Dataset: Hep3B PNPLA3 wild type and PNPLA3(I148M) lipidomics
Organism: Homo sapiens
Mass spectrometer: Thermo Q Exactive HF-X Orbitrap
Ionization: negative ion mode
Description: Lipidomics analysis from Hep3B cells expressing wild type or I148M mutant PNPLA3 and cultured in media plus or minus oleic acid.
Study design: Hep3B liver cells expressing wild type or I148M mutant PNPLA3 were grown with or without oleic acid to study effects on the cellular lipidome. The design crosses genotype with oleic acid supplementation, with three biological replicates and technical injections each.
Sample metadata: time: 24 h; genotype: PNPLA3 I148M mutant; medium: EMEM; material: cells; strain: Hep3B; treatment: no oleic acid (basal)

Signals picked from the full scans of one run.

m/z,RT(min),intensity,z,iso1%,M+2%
226.9780,0.81,3.9e5,-,-,-
316.9476,0.87,6.6e5,-,-,-
328.9792,0.87,4.1e5,1,13,-
246.9049,0.89,3.9e5,-,-,-
244.9078,0.90,4.5e5,-,-,-
228.1025,0.90,4.4e5,-,-,-
289.1080,0.92,4.0e6,1,19,-
479.1316,0.92,1.1e6,-,-,-
319.1184,0.92,7.0e5,-,-,-
637.2438,0.92,4.6e5,-,-,-
259.0974,0.93,1.2e7,1,15,-
365.1392,0.93,6.2e6,1,28,-
457.1654,0.93,4.0e6,1,31,-
333.1130,0.93,3.6e6,1,29,-
395.1497,0.93,2.9e6,1,26,-
501.1920,0.93,2.7e6,1,23,-
364.1553,0.93,2.3e6,1,21,-
563.2072,0.93,1.7e6,1,34,-
449.1215,0.93,1.4e6,1,21,-
317.1179,0.93,1.2e6,-,-,-
737.2371,0.93,1.0e6,1,46,-
287.0924,0.93,9.8e5,-,-,-
607.2332,0.93,9.5e5,-,-,-
363.1237,0.93,9.3e5,-,-,-
500.2078,0.93,8.5e5,-,-,-
425.1604,0.93,7.9e5,1,27,54
531.2020,0.93,6.9e5,-,-,-
347.1287,0.93,6.9e5,-,-,-
394.1656,0.93,6.5e5,-,-,-
258.1132,0.93,6.3e5,-,-,-
576.2391,0.93,5.4e5,-,-,-
373.0906,0.93,4.3e5,-,-,-
321.1131,0.93,4.1e5,-,-,-
606.2489,0.93,4.0e5,-,-,-
341.0949,0.93,3.9e5,-,-,-
411.1599,0.95,5.0e7,1,32,5
517.2016,0.95,2.7e7,1,39,9
623.2437,0.95,1.5e7,1,46,9
351.1236,0.95,1.2e7,1,27,5
227.0709,0.95,9.8e6,1,15,-
